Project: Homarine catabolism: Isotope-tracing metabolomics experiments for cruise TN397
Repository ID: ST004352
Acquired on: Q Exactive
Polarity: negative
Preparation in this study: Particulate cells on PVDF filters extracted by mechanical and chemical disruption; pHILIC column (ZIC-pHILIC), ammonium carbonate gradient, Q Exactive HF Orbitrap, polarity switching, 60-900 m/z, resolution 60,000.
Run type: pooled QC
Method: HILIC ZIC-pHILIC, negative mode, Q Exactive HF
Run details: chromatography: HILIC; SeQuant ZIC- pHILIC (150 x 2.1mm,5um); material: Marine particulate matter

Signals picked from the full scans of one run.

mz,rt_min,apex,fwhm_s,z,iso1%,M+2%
151.0505,7.29,5.8e4,18,-,-,-
109.9409,7.29,4.2e4,9,-,-,-
93.0196,7.31,6.0e4,17,-,-,-
93.0276,7.31,5.2e4,10,-,-,-
61.0271,7.32,9.6e4,32,-,-,-
134.0589,7.32,5.0e4,13,-,-,-
115.0058,7.32,4.7e4,24,-,-,-
146.9725,7.32,4.4e4,11,-,-,-
214.0809,7.34,1.1e5,21,-,-,-
61.0046,7.34,9.3e4,18,-,-,-
114.9352,7.35,6.9e4,73,-,-,-
80.0242,7.35,6.3e4,31,-,-,-
80.0106,7.40,6.3e4,21,-,-,-
116.0343,7.41,5.8e4,9,-,-,-
61.0175,7.43,4.1e5,4,-,-,-
61.0012,7.43,3.6e5,15,-,-,-
117.0196,7.43,9.7e4,19,-,-,-
147.0303,7.43,6.3e4,22,-,-,-
187.0732,7.43,6.2e4,18,-,-,-
272.9721,7.43,5.9e4,6,-,-,-
137.0711,7.43,5.5e4,25,-,-,-
85.0031,7.43,5.4e4,15,-,-,-
97.0032,7.43,5.4e4,9,-,-,-
171.1384,7.43,4.3e4,18,-,-,-
199.1700,7.43,4.1e4,9,-,-,-
224.0941,7.43,4.0e4,7,-,-,-
213.0888,7.44,1.1e5,5,-,-,-
201.0777,7.44,8.3e4,17,-,-,-
180.0772,7.44,4.7e4,13,-,-,-
176.0823,7.46,6.1e4,17,-,-,-
162.0414,7.47,2.5e5,24,-,-,-
84.0192,7.47,2.1e5,9,-,-,-
139.0616,7.47,8.3e4,7,-,-,-
115.0502,7.47,7.3e4,13,-,-,-
84.0443,7.47,6.9e4,52,-,-,-
68.0242,7.47,6.0e4,24,-,-,-
126.0663,7.47,4.2e4,6,-,-,-
129.0548,7.49,6.0e4,21,-,-,-
82.9598,7.49,5.8e4,37,-,-,-
213.0736,7.50,1.1e5,6,-,-,-
214.0813,7.50,7.9e4,7,-,-,-
96.0444,7.54,6.0e4,16,-,-,-
176.0571,7.54,4.9e4,28,-,-,-
223.0734,7.54,4.9e4,9,-,-,-
146.0453,7.55,9.3e4,11,-,-,-
122.9747,7.55,7.0e4,24,-,-,-
155.0818,7.55,6.1e4,15,-,-,-
257.9391,7.55,5.9e4,31,-,-,-
230.1047,7.55,4.9e4,14,-,-,-
228.0697,7.55,4.5e4,8,-,-,-
114.0550,7.57,4.6e4,10,-,-,-
213.0890,7.58,9.1e4,8,-,-,-
147.0553,7.58,4.0e4,6,-,-,-
117.0447,7.60,7.9e4,23,-,-,-
89.0232,7.61,2.0e5,50,-,-,-
115.0139,7.61,4.1e4,6,-,-,-
117.0195,7.63,1.0e5,14,-,-,-
228.0888,7.63,7.8e4,18,-,-,-
131.0434,7.63,5.9e4,13,-,-,-
157.0114,7.63,5.3e4,19,-,-,-
201.0888,7.63,4.8e4,14,-,-,-
224.0942,7.63,4.6e4,8,-,-,-
96.0192,7.63,4.4e4,9,-,-,-
158.0545,7.63,4.3e4,8,-,-,-
242.1042,7.63,4.0e4,5,-,-,-
284.2679,7.64,6.1e4,26,-,-,-
129.0296,7.66,4.6e4,9,-,-,-
187.0730,7.66,4.1e4,10,-,-,-
154.9465,7.67,8.8e4,15,-,-,-
302.0006,7.67,7.5e4,12,-,-,-
61.0048,7.67,7.1e4,15,-,-,-
143.0353,7.67,6.4e4,22,-,-,-
191.0569,7.67,6.4e4,15,-,-,-
99.0553,7.67,5.6e4,27,-,-,-
155.0011,7.67,5.4e4,7,-,-,-
110.0713,7.67,4.9e4,7,-,-,-
194.9054,7.67,4.6e4,7,-,-,-
172.9572,7.69,2.7e5,21,-,-,-
78.9657,7.69,5.0e4,26,-,-,-
83.0433,7.69,4.5e4,14,-,-,-
132.0386,7.69,3.9e4,6,-,-,-
170.9962,7.71,1.1e5,89,-,-,-
61.0016,7.72,3.1e5,3,-,-,-
110.0236,7.74,7.8e4,36,-,-,-
178.0615,7.74,7.5e4,15,-,-,-
196.0625,7.74,7.5e4,17,-,-,-
193.0726,7.74,7.1e4,17,-,-,-
214.0800,7.75,8.8e4,23,-,-,-
235.1212,7.75,7.3e4,31,-,-,-
139.9372,7.75,4.6e4,5,-,-,-
108.0445,7.78,4.4e4,17,-,-,-
208.1101,7.80,1.1e5,14,-,-,-
203.0822,7.80,8.7e4,23,-,-,-
80.0106,7.80,4.2e4,8,-,-,-
61.0043,7.81,1.1e5,12,-,-,-
157.0113,7.81,7.0e4,7,-,-,-
292.0048,7.81,6.3e4,8,-,-,-
117.0910,7.81,5.3e4,15,-,-,-
213.0884,7.83,8.4e4,7,-,-,-
95.9750,7.83,7.9e4,41,-,-,-
